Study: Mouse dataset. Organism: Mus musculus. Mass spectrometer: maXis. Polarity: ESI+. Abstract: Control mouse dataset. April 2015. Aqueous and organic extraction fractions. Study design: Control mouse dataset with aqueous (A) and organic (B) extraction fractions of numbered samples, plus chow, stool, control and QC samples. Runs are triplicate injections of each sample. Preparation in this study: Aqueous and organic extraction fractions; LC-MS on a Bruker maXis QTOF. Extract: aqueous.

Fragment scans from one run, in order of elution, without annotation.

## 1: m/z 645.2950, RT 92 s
(213.0869 1000),(185.0915 700),(645.2886 426),(248.1595 354),(326.1666 316),
(196.0590 189),(488.2285 174),(198.0892 161),(543.2055 159),(183.1464 151),
(308.1607 151),(244.0953 148),(442.1500 147),(377.2082 146),(454.2347 142),
(441.1642 141),(587.7867 139),(539.2530 138),(588.7964 134),(230.1467 127),
(588.2782 123),(130.0848 121),(424.1602 120),(266.1491 119),(589.2113 119),
(507.2446 118),(167.0824 116),(343.1946 116)

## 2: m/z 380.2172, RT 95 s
(136.0742 1000),(201.1217 657),(288.2027 623),(313.2035 479),(235.1399 424),
(303.1440 391),(110.0693 377),(286.1895 310),(175.1189 305),(156.0985 296),
(129.1005 291),(236.1488 280),(253.1727 274),(147.1122 263),(120.0798 247),
(307.1646 244),(185.0981 241),(371.2304 238),(171.0740 233),(177.1016 227),
(226.1656 224),(213.0643 216),(372.7274 216),(183.1140 208),(170.0538 205),
(172.1025 205),(304.1444 205),(98.9890 202)

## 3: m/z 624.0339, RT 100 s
(622.0287 1000),(540.0050 111),(477.9885 58),(558.0169 41),(475.9935 32),
(393.9695 29),(455.9874 23),(624.0322 23),(541.0052 23),(413.9781 23)

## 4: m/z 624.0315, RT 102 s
(622.0284 1000),(540.0045 138),(477.9890 54),(558.0154 43),(475.9925 36),
(455.9836 32),(624.0319 32),(393.9684 29),(541.0079 27),(413.9782 27)

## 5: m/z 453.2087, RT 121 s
(177.1002 1000),(120.0810 427),(187.1417 427),(175.1194 361),(344.2156 288),
(343.2014 274),(323.2298 263),(136.0715 255),(255.1462 234),(110.0666 216),
(143.0813 216),(205.0952 216),(121.0783 214),(272.1747 205),(153.0626 183),
(178.1037 174),(352.1384 172),(291.1618 166),(229.9296 160),(234.1465 158),
(254.1505 158),(448.6773 156),(249.0491 151),(335.1339 151),(285.1153 149),
(209.0222 147),(226.1588 147),(300.1554 147)

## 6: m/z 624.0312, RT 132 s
(622.0281 1000),(540.0037 125),(477.9881 40),(558.0143 36),(455.9856 31),
(624.0323 30),(475.9912 30),(393.9708 26),(413.9745 22)

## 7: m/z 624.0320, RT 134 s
(622.0284 1000),(540.0043 116),(477.9879 40),(558.0145 39),(475.9931 30),
(455.9857 29),(415.9727 27),(393.9700 26),(624.0294 26)

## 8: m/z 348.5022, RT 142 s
(173.1261 1000),(244.1620 539),(110.0690 482),(129.0974 449),(156.0748 385),
(120.0778 349),(141.1004 341),(228.1255 305),(197.0979 302),(178.1386 287),
(147.1125 277),(130.0818 269),(132.0812 264),(199.1739 264),(139.0833 259),
(128.1034 254),(185.0957 254),(280.1268 223),(136.0354 213),(291.1385 213),
(147.0460 200),(182.1427 195),(286.1008 192),(114.0529 190),(150.0855 187),
(167.0850 185),(262.0252 185),(179.1042 182)

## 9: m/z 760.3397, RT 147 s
(213.0854 1000),(760.3361 583),(185.0924 458),(343.1682 360),(230.1502 341),
(703.8394 305),(721.9550 248),(231.1051 231),(377.1961 231),(589.1965 217),
(326.1675 212),(532.6479 210),(478.2501 205),(568.2614 203),(371.1934 198),
(654.2883 198),(376.2181 196),(129.0992 193),(346.1163 191),(540.0178 191),
(758.3340 191),(677.9651 186),(130.0806 184),(460.2402 184),(272.1663 181),
(454.7685 181),(477.2621 181),(344.7403 179)

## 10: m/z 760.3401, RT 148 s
(213.0839 1000),(185.0902 881),(760.3315 799),(454.2276 709),(129.0997 689),
(187.0722 587),(249.1096 570),(478.2449 500),(326.1685 465),(183.1476 436),
(230.1479 410),(751.8292 410),(377.2028 387),(571.2039 320),(654.2842 308),
(207.1016 299),(703.3242 291),(589.2897 282),(438.1625 273),(186.1193 270),
(331.1236 262),(686.8096 262),(228.1284 256),(758.4214 256),(552.2493 253),
(214.0883 250),(360.1741 247),(739.9691 247)

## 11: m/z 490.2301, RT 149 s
(120.0787 1000),(203.1015 560),(102.0537 366),(343.2085 363),(231.1007 341),
(201.1186 325),(255.1458 304),(217.0822 302),(272.1302 269),(189.0832 249),
(175.1185 236),(458.2328 236),(205.0968 235),(197.1260 211),(185.0975 203),
(173.1281 195),(230.1513 195),(183.1132 193),(155.0823 190),(215.1379 190),
(110.0673 188),(219.1064 187),(272.1758 185),(258.1169 183),(230.0736 180),
(169.0639 178),(195.0888 177),(355.2073 177)

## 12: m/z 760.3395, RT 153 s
(760.3414 1000),(213.0858 977),(185.0920 679),(129.1001 636),(249.1082 560),
(326.1702 557),(454.2258 496),(377.2028 453),(478.2470 380),(230.1481 327),
(196.0616 315),(751.8345 300),(214.0886 298),(183.1482 263),(752.3326 207),
(148.0577 199),(343.1902 199),(690.2994 198),(425.1306 196),(231.0959 182),
(589.2729 179),(339.1968 168),(308.1587 162),(475.1723 162),(359.1934 160),
(442.1574 158),(607.2881 155),(702.8292 154)

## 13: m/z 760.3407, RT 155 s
(213.0869 1000),(185.0929 776),(760.3394 734),(129.1021 627),(249.1089 550),
(377.2028 507),(326.1707 480),(196.0585 359),(183.1479 278),(230.1485 260),
(454.2277 256),(751.8298 253),(339.2092 206),(752.3239 196),(171.0758 196),
(702.8282 187),(654.2966 184),(686.8133 176),(245.0782 169),(216.0968 167),
(455.2314 163),(704.3007 153),(231.0959 149),(475.1658 149),(478.2479 145),
(242.1469 140),(308.1574 136),(214.0898 135)

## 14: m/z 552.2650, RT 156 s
(129.1012 1000),(552.2637 457),(240.1349 389),(294.1798 327),(187.1059 281),
(199.0645 279),(120.0803 231),(184.1109 218),(110.0697 202),(226.1150 191),
(222.1245 181),(550.2921 181),(157.1325 179),(454.2300 168),(295.1798 167),
(159.0719 164),(309.1571 164),(211.0711 161),(136.0731 157),(394.1598 154),
(130.1059 153),(359.1894 145),(102.0555 144),(300.1971 144),(387.1853 140),
(388.1846 140),(195.0849 139),(540.7260 137)

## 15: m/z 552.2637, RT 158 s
(129.1004 1000),(552.2653 395),(240.1366 346),(102.0517 207),(294.1823 165),
(386.1638 156),(120.0845 140),(215.1356 138),(188.0704 130),(130.1010 126),
(258.1483 124),(169.0931 122),(175.1174 121),(295.1834 119),(159.0950 118),
(110.0683 112),(209.0933 112),(211.0702 112),(248.1079 111),(139.0876 108),
(201.1219 103),(195.1127 102),(405.2088 102),(173.1222 100),(282.1425 98),
(277.1490 96),(389.1575 90),(98.0585 89)

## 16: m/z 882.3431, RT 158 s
(476.1959 1000),(882.3389 839),(477.1997 385),(227.0986 265),(777.2949 254),
(407.1570 212),(207.1109 208),(633.2442 203),(235.1057 199),(690.2701 197),
(371.1552 183),(504.2081 122),(440.1817 120),(648.2244 120),(458.1871 114),
(591.2265 107),(372.1622 106),(284.1216 104),(543.2145 98),(634.2545 84),
(343.1593 83),(544.2084 80),(213.0777 78),(469.0328 77),(507.1073 77),
(593.0199 77),(243.1144 76),(852.3975 75)

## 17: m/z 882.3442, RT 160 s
(476.1954 1000),(882.3483 988),(227.1020 386),(477.2000 317),(458.1891 307),
(399.1583 260),(648.2395 230),(777.3057 207),(690.2755 196),(864.3341 189),
(235.1078 179),(407.1573 168),(633.2436 158),(459.1865 154),(284.1212 151),
(361.1389 151),(207.1165 130),(371.1508 121),(543.1986 113),(326.1342 106),
(243.1330 102),(301.1450 102),(353.1454 95),(343.1311 91),(790.4962 91),
(199.1055 90),(486.1823 83),(389.1222 79)

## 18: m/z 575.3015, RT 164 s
(185.1640 1000),(217.0804 423),(213.1573 404),(290.0970 394),(187.1058 344),
(234.1476 327),(304.1121 327),(229.1105 300),(189.0855 293),(506.1686 281),
(186.1681 271),(147.1096 237),(573.3353 221),(185.0951 206),(171.0745 202),
(176.0781 199),(389.1591 191),(316.1465 178),(173.1272 177),(251.0665 171),
(248.1580 158),(333.2118 157),(186.0923 149),(457.2505 147),(243.1305 146),
(454.1769 146),(218.1178 145),(102.0531 143)

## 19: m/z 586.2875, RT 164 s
(110.0698 1000),(155.0909 347),(129.1009 303),(240.1351 301),(586.2833 288),
(266.1224 261),(147.1122 237),(422.2072 232),(288.1426 217),(555.2539 182),
(355.1600 172),(201.1229 169),(249.0952 163),(130.0835 161),(186.0831 156),
(189.0690 153),(568.7639 153),(323.1454 152),(164.1139 141),(221.1045 141),
(520.2548 141),(257.1559 139),(332.1920 137),(553.2545 135),(104.0514 133),
(285.1573 130),(175.1125 129),(521.2657 127)

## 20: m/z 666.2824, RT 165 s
(622.0274 1000),(203.1039 350),(231.0996 309),(623.0264 249),(129.1007 199),
(258.1118 173),(136.0755 172),(240.0995 163),(241.0804 159),(133.0582 139),
(539.9985 134),(360.1419 129),(184.0697 128),(657.2815 127),(284.1293 124),
(371.1996 123),(201.1222 121),(277.1220 121),(506.1861 116),(664.3083 116),
(292.1414 115),(201.0819 112),(244.0878 112),(316.1142 112),(408.1527 111),
(436.2061 110),(663.8475 106),(213.1232 105)

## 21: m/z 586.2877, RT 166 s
(110.0709 1000),(266.1242 569),(155.0905 410),(323.1710 354),(200.1025 335),
(240.1405 313),(408.1342 282),(203.1000 279),(228.1327 267),(285.1592 267),
(530.2081 258),(586.2924 250),(189.0708 246),(288.1379 246),(173.1238 241),
(487.2307 236),(517.7673 236),(332.1961 227),(229.1149 224),(244.1346 224),
(136.0736 222),(257.1498 214),(215.1428 212),(273.1043 212),(186.0880 202),
(260.1131 202),(231.0882 200),(166.0505 198)

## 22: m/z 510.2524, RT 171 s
(203.0645 1000),(260.0861 939),(157.0584 676),(258.1440 459),(110.0724 446),
(327.1605 407),(259.1000 379),(240.1367 375),(136.0736 355),(172.0732 355),
(175.0686 352),(447.2183 350),(156.0736 328),(129.1010 307),(130.0881 292),
(508.2663 281),(373.1702 273),(389.1387 260),(276.1504 254),(161.0964 247),
(147.1125 243),(167.0803 241),(261.0906 231),(173.0784 228),(102.0547 225),
(245.0817 225),(182.0831 224),(145.0616 218)

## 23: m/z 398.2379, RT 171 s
(175.1183 1000),(199.1788 751),(384.1887 655),(110.0681 495),(186.1223 473),
(227.1025 414),(269.1223 390),(227.1738 338),(156.0738 319),(199.1065 318),
(136.0713 306),(181.1005 299),(155.0812 297),(147.1118 284),(116.0688 282),
(209.0956 282),(341.1840 272),(141.1012 259),(342.1647 235),(182.0817 220),
(288.1364 218),(162.0998 213),(287.1356 209),(159.1106 208),(220.1493 206),
(250.1302 204),(111.0747 203),(393.9799 199)

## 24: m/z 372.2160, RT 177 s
(129.1013 1000),(173.1281 956),(229.1546 730),(186.1223 401),(175.1179 316),
(201.1219 307),(110.0711 240),(128.1078 184),(147.1148 179),(102.0551 168),
(143.1170 157),(159.0659 149),(244.1668 143),(169.0634 132),(251.1085 132),
(288.1118 132),(249.0973 130),(120.0815 125),(187.1412 124),(252.1037 116),
(217.0736 115),(136.0764 112),(229.9244 109),(209.0943 106),(227.0945 106),
(286.1245 106),(185.1268 104),(345.2143 103)

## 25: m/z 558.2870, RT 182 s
(203.1012 1000),(129.1016 769),(258.1461 663),(231.0981 606),(187.1050 566),
(387.1894 485),(442.2101 478),(169.1303 460),(168.0665 434),(214.1561 377),
(241.0809 368),(136.0750 364),(316.1899 350),(216.1323 348),(130.0855 346),
(197.1266 346),(185.0902 344),(213.0880 333),(546.7851 319),(139.0899 300),
(256.1280 300),(175.1167 297),(483.2186 293),(140.0694 284),(102.0534 282),
(555.3250 282),(230.1128 280),(208.1101 278)

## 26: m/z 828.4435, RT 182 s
(359.1924 1000),(828.4430 610),(244.0889 351),(360.1935 303),(341.2166 298),
(470.2556 287),(199.1809 234),(442.2664 234),(216.1010 203),(471.2625 199),
(400.2180 190),(384.1905 183),(270.1462 178),(739.3934 178),(341.1432 175),
(199.1059 167),(262.1370 152),(129.1012 151),(171.1144 149),(357.1763 146),
(602.2772 140),(173.0902 135),(213.0850 128),(227.1768 124),(323.1373 123),
(585.2448 116),(227.1046 112),(342.1714 112)

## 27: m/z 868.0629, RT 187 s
(213.0859 1000),(460.2003 949),(326.1698 720),(185.0919 717),(868.0731 503),
(129.1009 482),(844.4186 401),(454.2296 375),(283.1729 365),(527.2444 323),
(227.1041 317),(231.0976 307),(866.3494 306),(843.4130 268),(167.0806 255),
(344.1545 251),(214.0918 242),(746.3846 235),(215.1459 220),(726.3390 217),
(461.2108 214),(437.1909 211),(862.0683 204),(444.1747 203),(298.1788 199),
(327.1765 196),(230.1454 193),(182.0941 192)

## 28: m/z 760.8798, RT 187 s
(342.1267 1000),(413.1706 520),(240.1339 447),(169.0979 422),(612.3269 392),
(431.1732 315),(444.2465 293),(414.1650 231),(213.0846 221),(241.0822 199),
(515.2824 193),(479.2582 171),(102.0518 168),(311.1676 166),(298.1368 161),
(613.3220 158),(130.0498 156),(360.1379 156),(451.2631 151),(324.1199 150),
(647.3466 150),(344.1351 144),(199.1085 136),(229.1506 134),(531.2419 133),
(343.1308 120),(545.7900 119),(513.2294 114)

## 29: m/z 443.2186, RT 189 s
(229.1545 1000),(186.1215 329),(129.1012 328),(110.0709 312),(230.1583 274),
(143.1166 263),(215.1381 260),(136.0742 250),(225.0963 246),(213.0833 237),
(183.1464 232),(197.1011 232),(147.1126 231),(227.1003 213),(141.1034 205),
(127.0876 188),(197.1257 170),(243.1335 170),(338.1784 165),(141.0637 155),
(183.1077 154),(120.0778 149),(226.1139 145),(209.0853 140),(169.0968 136),
(155.0832 133),(255.1428 126),(362.1866 124)

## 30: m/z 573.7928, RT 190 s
(129.1007 1000),(258.1441 871),(244.0914 576),(146.0636 471),(573.7922 419),
(226.1186 405),(275.1693 337),(357.1782 334),(147.1125 329),(244.1274 318),
(201.1210 305),(257.1573 298),(130.0860 266),(147.0723 254),(174.0572 227),
(513.2130 214),(239.1482 192),(243.1333 185),(157.0971 176),(216.0983 176),
(101.0720 175),(195.1106 168),(514.2028 162),(246.1544 160),(487.3222 158),
(129.0661 149),(197.1297 146),(104.0502 145)
